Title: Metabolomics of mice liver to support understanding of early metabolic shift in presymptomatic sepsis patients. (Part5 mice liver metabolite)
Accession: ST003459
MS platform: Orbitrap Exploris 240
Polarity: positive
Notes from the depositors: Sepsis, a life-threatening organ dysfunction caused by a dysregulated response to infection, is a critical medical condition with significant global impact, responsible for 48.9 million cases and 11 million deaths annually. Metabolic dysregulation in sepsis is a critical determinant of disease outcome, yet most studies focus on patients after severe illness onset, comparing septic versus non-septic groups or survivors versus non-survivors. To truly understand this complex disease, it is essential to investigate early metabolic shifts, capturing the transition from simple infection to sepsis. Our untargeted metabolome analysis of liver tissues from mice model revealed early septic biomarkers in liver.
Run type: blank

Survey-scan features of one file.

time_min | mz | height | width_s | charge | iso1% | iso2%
7.27 | 179.961 | 7.3e5 | 3 | - | - | -
7.27 | 133.101 | 5.4e5 | 3 | - | - | -
7.27 | 202.144 | 5.1e5 | 3 | - | - | -
7.28 | 231.207 | 2.4e6 | 3 | 1 | 13 | -
7.28 | 225.043 | 1.8e6 | 3 | - | - | -
7.28 | 265.035 | 9.2e5 | 3 | - | - | -
7.29 | 367.238 | 2.1e6 | 3 | 1 | 26 | -
7.29 | 776.412 | 5.9e5 | 5 | - | - | -
7.29 | 227.091 | 4.8e5 | 3 | - | - | -
7.30 | 776.201 | 6.6e5 | 4 | - | - | -
7.30 | 776.359 | 5.9e5 | 3 | - | - | -
7.30 | 776.253 | 5.2e5 | 6 | - | - | -
7.32 | 163.133 | 1.6e7 | 3 | 1 | 9 | -
7.32 | 107.070 | 7.2e6 | 3 | - | - | -
7.32 | 89.060 | 4.6e6 | 3 | - | - | -
7.32 | 101.096 | 1.8e6 | 3 | - | - | -
7.32 | 172.133 | 1.5e6 | 4 | - | - | -
7.32 | 227.125 | 1.2e6 | 3 | - | - | -
7.32 | 185.115 | 1.0e6 | 3 | - | - | -
7.32 | 155.107 | 7.5e5 | 7 | - | - | -
7.32 | 83.085 | 6.1e5 | 3 | - | - | -
7.32 | 819.323 | 5.6e5 | 4 | - | - | -
7.33 | 195.099 | 5.8e5 | 3 | - | - | -
7.35 | 129.091 | 7.1e5 | 3 | - | - | -
7.35 | 211.094 | 6.5e5 | 3 | - | - | -
7.36 | 198.149 | 1.0e6 | 3 | - | - | -
7.37 | 171.149 | 3.5e7 | 3 | 1 | 10 | -
7.37 | 89.071 | 1.7e6 | 3 | - | - | -
7.37 | 177.127 | 8.5e5 | 3 | - | - | -
7.37 | 186.149 | 5.7e5 | 4 | - | - | -
7.38 | 322.210 | 4.9e6 | 3 | 1 | 15 | -
7.38 | 300.228 | 4.1e6 | 3 | 1 | 16 | -
7.38 | 255.207 | 2.8e6 | 3 | 1 | 15 | -
7.38 | 207.159 | 7.0e5 | 3 | - | - | -
7.38 | 227.212 | 5.7e5 | 3 | - | - | -
7.39 | 200.164 | 5.6e6 | 3 | 1 | 12 | -
7.39 | 254.173 | 2.9e6 | 3 | - | - | -
7.39 | 222.146 | 2.5e6 | 3 | - | - | -
7.39 | 95.085 | 1.2e6 | 3 | - | - | -
7.39 | 183.138 | 1.2e6 | 3 | - | - | -
7.39 | 201.148 | 6.4e5 | 3 | - | - | -
7.39 | 265.035 | 6.0e5 | 3 | - | - | -
7.39 | 113.096 | 5.5e5 | 3 | - | - | -
7.39 | 165.127 | 5.3e5 | 4 | - | - | -
7.40 | 225.043 | 1.3e6 | 4 | - | - | -
7.40 | 289.212 | 1.2e6 | 3 | - | - | -
7.41 | 243.207 | 7.9e5 | 3 | - | - | -
7.42 | 350.181 | 2.0e6 | 3 | - | - | -
7.42 | 355.137 | 8.5e5 | 3 | - | - | -
7.42 | 273.133 | 6.4e5 | 3 | - | - | -
7.47 | 309.227 | 7.9e5 | 5 | - | - | -
7.48 | 255.157 | 7.1e5 | 3 | - | - | -
7.54 | 187.126 | 1.2e7 | 3 | 1 | 9 | -
7.54 | 88.021 | 5.5e5 | 3 | - | - | -
7.55 | 212.164 | 1.1e6 | 3 | - | - | -
7.57 | 214.090 | 3.4e6 | 4 | 1 | 11 | -
7.57 | 197.151 | 9.5e5 | 3 | - | - | -
7.57 | 158.027 | 7.8e5 | 4 | - | - | -
7.57 | 236.072 | 6.7e5 | 3 | - | - | -
7.57 | 109.065 | 6.0e5 | 3 | - | - | -
7.58 | 214.180 | 1.8e6 | 3 | - | - | -
7.58 | 268.188 | 8.0e5 | 3 | - | - | -
7.58 | 236.162 | 7.0e5 | 3 | - | - | -
7.59 | 364.197 | 7.2e6 | 3 | 1 | 19 | -
7.59 | 369.152 | 3.1e6 | 3 | 1 | 16 | -
7.59 | 287.149 | 1.9e6 | 3 | - | - | -
7.59 | 347.170 | 9.8e5 | 3 | - | - | -
7.61 | 87.080 | 5.6e6 | 3 | - | - | -
7.61 | 203.128 | 8.6e5 | 3 | - | - | -
7.61 | 216.196 | 7.1e5 | 3 | - | - | -
7.61 | 439.278 | 6.6e5 | 3 | - | - | -
7.62 | 181.122 | 8.7e5 | 3 | - | - | -
7.62 | 483.304 | 8.5e5 | 3 | - | - | -
7.62 | 461.291 | 6.8e5 | 3 | - | - | -
7.64 | 505.317 | 8.5e5 | 3 | 2 | 51 | -
7.64 | 527.330 | 8.4e5 | 3 | 2 | 62 | -
7.64 | 549.343 | 8.0e5 | 3 | 2 | 51 | -
7.65 | 246.243 | 5.9e6 | 3 | 1 | 14 | -
7.65 | 381.254 | 1.2e6 | 3 | 1 | 24 | -
7.65 | 571.357 | 6.3e5 | 3 | - | - | -
7.66 | 87.044 | 2.2e6 | 3 | - | - | -
7.66 | 205.143 | 1.2e6 | 3 | - | - | -
7.66 | 186.149 | 5.8e5 | 3 | - | - | -
7.67 | 332.161 | 2.5e6 | 3 | 1 | 17 | -
7.67 | 257.222 | 1.4e6 | 3 | - | - | -
7.67 | 337.116 | 7.1e5 | 3 | - | - | -
7.67 | 315.134 | 7.0e5 | 3 | - | - | -
7.67 | 241.141 | 6.3e5 | 3 | - | - | -
7.67 | 144.138 | 6.1e5 | 3 | - | - | -
7.68 | 163.075 | 8.4e5 | 3 | - | - | -
7.70 | 259.238 | 1.7e6 | 3 | - | - | -
7.71 | 266.173 | 2.2e6 | 3 | - | - | -
7.72 | 226.180 | 1.2e7 | 3 | 1 | 14 | -
7.72 | 244.191 | 4.8e6 | 3 | 1 | 14 | -
7.72 | 299.062 | 1.4e6 | 3 | - | - | -
7.72 | 529.385 | 5.5e5 | 3 | - | - | -
7.72 | 339.054 | 5.0e5 | 6 | - | - | -
7.73 | 495.224 | 1.3e6 | 3 | 1 | 31 | -
7.73 | 378.212 | 1.3e6 | 3 | - | - | -
7.76 | 228.196 | 6.9e7 | 4 | 1 | 14 | 1
